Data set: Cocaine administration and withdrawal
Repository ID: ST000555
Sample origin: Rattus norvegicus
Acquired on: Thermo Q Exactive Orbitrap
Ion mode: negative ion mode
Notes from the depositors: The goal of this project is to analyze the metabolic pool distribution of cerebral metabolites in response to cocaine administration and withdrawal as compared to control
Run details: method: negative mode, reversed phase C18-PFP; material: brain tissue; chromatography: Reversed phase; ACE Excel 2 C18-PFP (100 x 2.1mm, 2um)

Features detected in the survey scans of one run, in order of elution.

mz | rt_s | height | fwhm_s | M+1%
269.1 | 239 | 6.3e3 | 4 | -
403.2 | 239 | 6.1e3 | 2 | 31
444.2 | 240 | 1.2e4 | 2 | -
298.2 | 240 | 9.4e3 | 2 | -
557.3 | 240 | 1.6e4 | 3 | 43
392.3 | 242 | 8.8e3 | 2 | -
282.2 | 242 | 8.6e3 | 2 | -
941.3 | 242 | 7.9e3 | 4 | -
313.1 | 242 | 7.4e3 | 3 | -
332.1 | 243 | 3.7e4 | 2 | 18
939.9 | 243 | 8.2e3 | 2 | 92
442.3 | 243 | 1.4e4 | 2 | -
415.3 | 243 | 6.6e3 | 3 | -
250.6 | 244 | 9.4e3 | 6 | -
204.1 | 244 | 9.0e3 | 2 | -
669.3 | 244 | 5.6e3 | 2 | 59
253.1 | 244 | 1.5e4 | 2 | -
377.2 | 244 | 1.1e4 | 3 | 32
155.2 | 245 | 1.5e4 | 2 | -
983.8 | 245 | 1.0e4 | 4 | 81
410.3 | 245 | 9.1e3 | 2 | -
984.2 | 245 | 8.4e3 | 3 | -
271.2 | 246 | 1.6e4 | 2 | 24
614.9 | 246 | 1.5e4 | 4 | -
145.0 | 246 | 1.2e4 | 61 | -
571.2 | 246 | 5.7e3 | 3 | -
531.3 | 247 | 3.4e4 | 3 | 35
592.9 | 247 | 1.3e4 | 2 | 32
321.2 | 247 | 1.1e4 | 2 | 25
399.3 | 247 | 6.8e3 | 3 | -
932.3 | 247 | 6.1e3 | 2 | 53
274.1 | 247 | 2.1e4 | 2 | 19
637.1 | 247 | 9.2e3 | 4 | 47
767.5 | 247 | 8.7e3 | 3 | 22
141.1 | 248 | 2.0e4 | 2 | -
442.3 | 248 | 1.0e4 | 2 | -
544.4 | 248 | 6.8e3 | 2 | 56
296.6 | 248 | 1.7e4 | 2 | 34
305.3 | 248 | 1.2e4 | 3 | -
616.3 | 248 | 9.6e3 | 2 | 54
294.2 | 248 | 6.6e3 | 3 | -
332.2 | 249 | 7.3e3 | 3 | -
417.3 | 249 | 8.4e3 | 4 | -
127.0 | 249 | 7.2e3 | 2 | -
410.3 | 250 | 1.7e4 | 2 | -
974.4 | 250 | 9.8e3 | 3 | -
940.7 | 250 | 5.6e3 | 3 | -
432.2 | 250 | 5.6e3 | 2 | -
250.8 | 251 | 1.6e4 | 12 | 16
466.3 | 251 | 1.4e4 | 2 | 35
809.3 | 251 | 1.2e4 | 2 | 35
502.3 | 251 | 1.1e4 | 2 | 30
589.3 | 251 | 8.8e3 | 3 | 51
528.5 | 251 | 6.7e3 | 3 | -
480.1 | 251 | 6.3e3 | 4 | -
550.1 | 251 | 6.1e3 | 3 | -
281.2 | 251 | 1.6e4 | 2 | -
480.8 | 251 | 1.4e4 | 2 | -
219.1 | 251 | 5.7e3 | 13 | -
535.2 | 251 | 5.6e3 | 5 | 55
385.1 | 252 | 2.2e4 | 2 | 20
539.3 | 252 | 1.3e4 | 2 | -
471.4 | 253 | 2.2e4 | 3 | 25
468.4 | 253 | 9.1e3 | 2 | -
355.2 | 253 | 7.1e3 | 2 | -
493.4 | 253 | 6.0e3 | 4 | -
596.3 | 253 | 8.2e3 | 3 | 57
307.2 | 254 | 5.7e3 | 2 | -
414.3 | 255 | 3.0e4 | 3 | -
436.3 | 255 | 7.1e3 | 3 | -
206.6 | 255 | 5.8e3 | 5 | -
413.3 | 255 | 1.1e4 | 4 | -
417.3 | 255 | 9.2e3 | 2 | -
348.2 | 256 | 5.6e3 | 3 | -
281.2 | 257 | 2.1e4 | 3 | -
431.2 | 257 | 1.5e4 | 2 | -
378.3 | 257 | 6.8e3 | 2 | -
393.3 | 257 | 1.6e4 | 3 | 33
319.2 | 257 | 6.6e3 | 2 | -
434.2 | 258 | 1.1e4 | 2 | -
356.7 | 258 | 6.5e3 | 9 | -
549.4 | 258 | 3.3e4 | 2 | 34
571.3 | 258 | 8.9e3 | 3 | -
274.3 | 258 | 7.4e3 | 2 | -
283.2 | 259 | 1.4e4 | 2 | -
471.4 | 259 | 1.1e4 | 3 | -
502.3 | 259 | 8.4e3 | 2 | -
299.2 | 259 | 1.1e4 | 2 | 27
347.3 | 259 | 1.0e4 | 2 | -
539.2 | 259 | 6.7e3 | 5 | 56
404.3 | 259 | 6.8e3 | 2 | -
395.3 | 260 | 2.4e4 | 2 | 21
314.1 | 260 | 1.1e4 | 2 | -
487.3 | 260 | 9.2e3 | 3 | 51
183.1 | 260 | 7.7e3 | 9 | -
423.3 | 260 | 1.5e4 | 3 | -
414.3 | 260 | 8.5e3 | 6 | -
397.3 | 260 | 7.7e3 | 3 | -
893.9 | 260 | 5.6e3 | 3 | -
254.1 | 261 | 5.9e3 | 4 | -
745.0 | 261 | 3.3e4 | 2 | 21
252.1 | 261 | 9.3e3 | 4 | -
334.6 | 261 | 6.5e3 | 13 | -
351.2 | 262 | 1.2e4 | 3 | 28
227.2 | 262 | 1.1e4 | 4 | -
373.2 | 262 | 5.9e3 | 4 | -
410.3 | 262 | 1.5e4 | 4 | 41
226.2 | 262 | 1.3e4 | 2 | -
342.1 | 262 | 7.2e3 | 3 | -
432.4 | 263 | 5.7e3 | 5 | -
228.9 | 263 | 1.5e4 | 6 | -
206.3 | 263 | 1.1e4 | 4 | -
992.9 | 264 | 1.2e4 | 2 | -
413.3 | 264 | 1.1e4 | 2 | -
496.6 | 264 | 7.1e3 | 3 | -
497.2 | 264 | 6.7e3 | 3 | 40
307.2 | 264 | 3.7e4 | 2 | 22
436.2 | 264 | 8.2e3 | 3 | -
312.9 | 264 | 7.6e3 | 3 | -
331.2 | 265 | 2.7e4 | 2 | 23
395.3 | 265 | 3.1e4 | 2 | 20
297.3 | 265 | 1.5e4 | 2 | 15
346.1 | 265 | 1.0e4 | 2 | -
459.2 | 265 | 9.0e3 | 2 | -
330.2 | 265 | 6.8e3 | 2 | -
955.3 | 266 | 1.3e4 | 3 | -
581.2 | 267 | 1.4e4 | 2 | 46
188.1 | 267 | 6.2e3 | 2 | -
304.2 | 267 | 1.5e4 | 2 | 29
187.1 | 267 | 8.3e3 | 2 | -
559.0 | 267 | 7.8e3 | 2 | -
493.3 | 267 | 2.8e4 | 2 | 25
235.2 | 267 | 2.1e4 | 2 | 27
466.4 | 267 | 1.7e4 | 2 | 38
154.2 | 267 | 7.9e3 | 2 | -
528.2 | 267 | 7.4e3 | 2 | -
621.2 | 267 | 6.2e3 | 2 | 43
572.2 | 267 | 5.7e3 | 3 | -
549.5 | 267 | 5.7e3 | 4 | -
922.8 | 267 | 5.6e3 | 5 | -
239.1 | 268 | 7.4e3 | 2 | -
355.2 | 268 | 1.1e4 | 2 | -
357.0 | 268 | 7.1e3 | 6 | -
354.3 | 269 | 7.2e3 | 3 | -
437.2 | 269 | 5.8e3 | 5 | -
795.6 | 270 | 5.9e3 | 2 | -
440.5 | 270 | 5.6e3 | 6 | 45
493.3 | 271 | 3.7e4 | 2 | 32
515.3 | 271 | 2.2e4 | 2 | 35
235.2 | 271 | 2.2e4 | 2 | -
528.3 | 271 | 1.5e4 | 2 | 55
882.8 | 271 | 1.1e4 | 2 | -
550.3 | 271 | 7.5e3 | 2 | 42
449.4 | 271 | 6.2e3 | 2 | -
599.1 | 271 | 6.3e3 | 7 | -
424.3 | 272 | 1.4e4 | 3 | 45
438.4 | 272 | 6.4e3 | 5 | -
355.3 | 272 | 2.1e4 | 2 | -
166.2 | 272 | 1.7e4 | 2 | -
281.2 | 272 | 1.0e4 | 3 | -
356.3 | 272 | 1.0e4 | 7 | -
367.2 | 272 | 8.9e3 | 4 | 38
461.2 | 272 | 7.0e3 | 3 | -
444.3 | 273 | 3.2e4 | 2 | 28
268.1 | 273 | 6.9e3 | 2 | -
607.4 | 273 | 6.6e3 | 3 | -
466.3 | 273 | 6.0e3 | 3 | -
244.2 | 273 | 6.0e3 | 3 | -
341.2 | 273 | 2.1e4 | 2 | 26
436.3 | 273 | 1.3e4 | 2 | -
400.7 | 273 | 6.3e3 | 5 | -
211.2 | 274 | 1.8e4 | 2 | -
392.3 | 274 | 1.2e4 | 3 | 31
174.3 | 274 | 8.9e3 | 2 | -
212.1 | 274 | 5.6e3 | 3 | -
397.3 | 275 | 2.2e4 | 2 | 22
215.2 | 275 | 8.6e3 | 2 | -
283.3 | 275 | 1.1e4 | 4 | -
403.3 | 275 | 1.0e4 | 2 | -
307.2 | 275 | 6.8e3 | 2 | -
424.3 | 276 | 1.0e4 | 4 | -
476.3 | 276 | 8.5e3 | 2 | -
557.9 | 276 | 8.4e3 | 5 | 43
472.0 | 276 | 5.7e3 | 3 | -
452.2 | 277 | 2.0e4 | 5 | 31
262.1 | 277 | 1.6e4 | 2 | -
474.3 | 277 | 1.4e4 | 5 | 32
366.2 | 277 | 1.1e4 | 6 | -
423.3 | 277 | 9.9e3 | 2 | -
419.0 | 277 | 6.2e3 | 5 | -
264.1 | 277 | 6.0e3 | 3 | -
239.2 | 277 | 2.8e4 | 2 | 21
770.4 | 277 | 7.6e3 | 3 | -
621.5 | 278 | 2.9e4 | 2 | 37
899.0 | 278 | 1.6e4 | 2 | -
187.1 | 278 | 6.8e3 | 2 | -
615.5 | 278 | 5.6e3 | 2 | -
643.3 | 278 | 7.3e3 | 3 | -
297.2 | 278 | 7.2e3 | 3 | 31
463.3 | 279 | 1.0e4 | 2 | 40
749.4 | 279 | 8.6e3 | 2 | -
365.3 | 279 | 7.1e3 | 2 | -
653.2 | 279 | 6.5e3 | 4 | 50
587.0 | 279 | 3.4e4 | 3 | -
609.3 | 279 | 1.9e4 | 2 | 61
504.7 | 279 | 1.1e4 | 1 | -
399.1 | 279 | 1.1e4 | 3 | 30
421.2 | 279 | 7.9e3 | 3 | -
338.2 | 279 | 7.6e3 | 3 | -
631.3 | 279 | 6.9e3 | 1 | -
398.4 | 279 | 6.2e3 | 2 | -
865.0 | 279 | 5.6e3 | 1 | -
299.2 | 280 | 1.6e4 | 2 | -
671.3 | 280 | 1.3e4 | 2 | 27
649.4 | 280 | 7.2e3 | 3 | -
771.1 | 280 | 6.9e3 | 2 | 59
300.3 | 280 | 6.3e3 | 2 | -
373.2 | 280 | 5.6e3 | 3 | -
416.9 | 280 | 3.3e4 | 2 | 16
439.2 | 280 | 2.2e4 | 2 | 38
667.2 | 280 | 1.8e4 | 2 | 26
522.7 | 280 | 1.4e4 | 3 | -
795.4 | 280 | 8.7e3 | 1 | -
689.3 | 280 | 8.3e3 | 2 | 46
545.3 | 280 | 6.5e3 | 2 | 53
241.2 | 281 | 1.3e4 | 3 | -
388.3 | 281 | 1.0e4 | 8 | -
593.2 | 281 | 9.1e3 | 3 | -
272.4 | 281 | 7.3e3 | 5 | -
356.6 | 281 | 9.9e3 | 2 | -
498.3 | 281 | 5.9e3 | 2 | -
228.3 | 281 | 5.8e3 | 11 | -
253.1 | 282 | 1.5e4 | 2 | 20
364.3 | 282 | 1.3e4 | 2 | -
167.0 | 283 | 1.2e4 | 20 | -
334.7 | 283 | 1.1e4 | 5 | -
271.2 | 283 | 3.0e4 | 2 | -
339.2 | 283 | 2.0e4 | 2 | -
441.0 | 283 | 1.2e4 | 4 | -
315.2 | 284 | 9.9e3 | 5 | -
283.2 | 284 | 9.9e3 | 3 | -
505.2 | 284 | 9.1e3 | 2 | -
401.2 | 284 | 7.6e3 | 2 | -
488.0 | 284 | 6.1e3 | 6 | -
399.3 | 284 | 3.2e4 | 2 | -
188.1 | 284 | 1.8e4 | 2 | -
482.9 | 284 | 1.4e4 | 2 | 38
188.9 | 284 | 1.1e4 | 3 | -
206.9 | 284 | 7.1e3 | 4 | -
588.2 | 284 | 6.2e3 | 3 | -
301.1 | 285 | 1.2e4 | 3 | -
471.4 | 285 | 5.5e3 | 5 | -
272.9 | 286 | 8.4e3 | 13 | -
484.7 | 286 | 5.7e3 | 9 | -
380.3 | 286 | 7.3e3 | 2 | -
320.2 | 287 | 3.4e4 | 2 | 24
303.2 | 287 | 2.8e4 | 2 | -
342.3 | 287 | 1.1e4 | 2 | -
213.2 | 287 | 1.1e4 | 3 | -
356.5 | 287 | 1.1e4 | 7 | -
426.2 | 287 | 9.2e3 | 2 | -
340.3 | 287 | 6.8e3 | 9 | -
531.5 | 287 | 6.3e3 | 3 | -
193.1 | 287 | 5.8e3 | 2 | -
425.3 | 287 | 1.6e4 | 3 | -
281.2 | 287 | 1.1e4 | 3 | -
391.2 | 287 | 6.8e3 | 3 | -
363.1 | 288 | 1.9e4 | 4 | -
359.3 | 288 | 2.8e4 | 2 | 31
227.1 | 288 | 1.7e4 | 2 | -
372.3 | 288 | 7.5e3 | 2 | -
374.3 | 289 | 3.2e4 | 2 | 30
381.1 | 289 | 2.5e4 | 2 | -
228.4 | 289 | 9.8e3 | 3 | -
348.1 | 289 | 7.9e3 | 2 | -
463.9 | 289 | 6.9e3 | 2 | -
466.1 | 289 | 6.2e3 | 3 | -
506.0 | 289 | 2.2e4 | 3 | 35
315.2 | 289 | 1.5e4 | 2 | -
527.5 | 289 | 1.1e4 | 2 | 42
318.3 | 289 | 1.0e4 | 2 | -
209.1 | 289 | 9.5e3 | 4 | -
526.2 | 289 | 6.8e3 | 2 | -
840.7 | 289 | 6.0e3 | 4 | -
988.5 | 289 | 5.8e3 | 1 | -
317.2 | 289 | 2.0e4 | 2 | -
428.2 | 289 | 2.0e4 | 2 | 37
981.3 | 289 | 1.7e4 | 2 | 21
511.9 | 289 | 1.1e4 | 2 | -
534.2 | 289 | 9.5e3 | 2 | -
477.3 | 289 | 9.2e3 | 3 | -
471.3 | 289 | 7.1e3 | 1 | -
369.3 | 290 | 1.3e4 | 3 | -
370.4 | 290 | 7.0e3 | 11 | -
345.5 | 290 | 2.9e4 | 2 | 28
367.4 | 290 | 8.4e3 | 2 | -
327.3 | 290 | 7.5e3 | 2 | -
405.3 | 290 | 7.0e3 | 4 | -
344.5 | 291 | 2.4e4 | 2 | -
343.5 | 291 | 1.8e4 | 2 | -
342.4 | 291 | 1.1e4 | 2 | -
338.3 | 291 | 8.2e3 | 3 | -
341.4 | 291 | 7.9e3 | 2 | -
857.1 | 291 | 2.7e4 | 2 | -
335.3 | 292 | 3.4e4 | 2 | 30
213.2 | 292 | 3.2e4 | 2 | -
693.5 | 292 | 1.8e4 | 2 | 43
270.2 | 292 | 1.6e4 | 2 | -
563.3 | 292 | 1.5e4 | 2 | 43
419.1 | 292 | 1.4e4 | 2 | -
325.3 | 292 | 9.9e3 | 2 | -
441.3 | 292 | 9.5e3 | 2 | -
585.3 | 292 | 8.0e3 | 2 | 40
524.8 | 292 | 7.9e3 | 3 | -
899.2 | 292 | 6.4e3 | 3 | -
337.3 | 292 | 2.1e4 | 2 | -
239.2 | 292 | 8.3e3 | 2 | -
392.2 | 292 | 6.8e3 | 3 | -
287.2 | 293 | 3.3e4 | 2 | 19
431.3 | 293 | 7.4e3 | 3 | -
392.4 | 293 | 7.4e3 | 3 | -
467.4 | 293 | 5.8e3 | 1 | -
455.3 | 293 | 1.9e4 | 2 | 35
416.3 | 293 | 1.5e4 | 2 | -
357.2 | 293 | 1.2e4 | 3 | -
180.2 | 293 | 9.1e3 | 2 | -
348.2 | 293 | 7.7e3 | 2 | -
608.6 | 293 | 7.5e3 | 2 | -
417.2 | 293 | 7.3e3 | 3 | -
481.1 | 294 | 1.8e4 | 2 | 34
503.0 | 294 | 1.3e4 | 2 | -
870.0 | 294 | 7.0e3 | 2 | -
522.2 | 294 | 7.0e3 | 2 | 51
381.2 | 294 | 3.7e4 | 2 | 29
236.1 | 294 | 3.1e4 | 2 | -
380.2 | 294 | 2.4e4 | 2 | -
929.3 | 294 | 1.6e4 | 1 | 24
445.2 | 294 | 1.3e4 | 2 | -
505.4 | 294 | 7.9e3 | 7 | -
606.2 | 294 | 7.4e3 | 4 | -
447.1 | 294 | 6.5e3 | 2 | -
995.1 | 294 | 6.0e3 | 4 | -
307.2 | 294 | 6.0e3 | 2 | -
215.2 | 294 | 3.7e4 | 2 | -
187.2 | 294 | 2.0e4 | 3 | -
335.2 | 294 | 1.7e4 | 2 | -
195.1 | 294 | 1.1e4 | 2 | -
491.3 | 294 | 9.7e3 | 3 | -
235.1 | 294 | 9.5e3 | 2 | -
303.3 | 294 | 9.0e3 | 2 | -
223.2 | 294 | 8.1e3 | 2 | -
282.3 | 294 | 7.0e3 | 2 | -
302.2 | 294 | 6.7e3 | 2 | -
257.2 | 295 | 7.6e3 | 2 | -
834.9 | 295 | 6.1e3 | 3 | -
183.1 | 295 | 1.7e4 | 2 | -
535.4 | 295 | 1.4e4 | 3 | -
390.2 | 295 | 8.7e3 | 4 | -
541.3 | 295 | 7.9e3 | 2 | -
323.3 | 295 | 6.1e3 | 8 | -
311.2 | 296 | 2.6e4 | 3 | -
377.3 | 296 | 2.0e4 | 2 | -
483.2 | 296 | 7.7e3 | 6 | -
565.2 | 296 | 6.9e3 | 4 | -
250.3 | 297 | 1.7e4 | 2 | -
315.3 | 297 | 1.2e4 | 2 | -
488.1 | 297 | 1.0e4 | 2 | -
342.2 | 297 | 9.9e3 | 3 | -
987.1 | 297 | 7.7e3 | 2 | -
253.2 | 297 | 1.5e4 | 4 | 26
487.3 | 297 | 9.8e3 | 3 | -
372.2 | 297 | 6.2e3 | 4 | -
990.6 | 297 | 6.1e3 | 3 | -
319.3 | 298 | 2.9e4 | 2 | -
339.3 | 298 | 2.6e4 | 2 | 31
211.1 | 298 | 1.8e4 | 2 | 25
399.1 | 298 | 1.7e4 | 2 | -
301.2 | 298 | 1.3e4 | 2 | -
207.1 | 298 | 1.0e4 | 2 | -
479.3 | 298 | 5.6e3 | 3 | -
449.2 | 298 | 3.5e4 | 2 | 31
285.2 | 298 | 1.1e4 | 2 | -
356.8 | 298 | 9.4e3 | 3 | -
344.1 | 298 | 9.0e3 | 2 | -
203.1 | 298 | 6.0e3 | 2 | -
358.2 | 298 | 5.8e3 | 3 | -
400.3 | 299 | 1.8e4 | 1 | -
519.2 | 299 | 1.7e4 | 3 | 49
369.1 | 299 | 1.5e4 | 2 | 38
350.3 | 299 | 9.6e3 | 2 | -
579.3 | 299 | 6.1e3 | 2 | -
997.1 | 299 | 5.8e3 | 4 | -
248.2 | 299 | 2.4e4 | 3 | -
325.3 | 299 | 1.7e4 | 2 | -
536.3 | 299 | 1.4e4 | 2 | 57
277.2 | 299 | 1.2e4 | 2 | 24
475.3 | 299 | 1.1e4 | 3 | -
476.4 | 299 | 8.8e3 | 6 | -
911.7 | 299 | 8.6e3 | 3 | -
504.2 | 299 | 7.5e3 | 1 | -
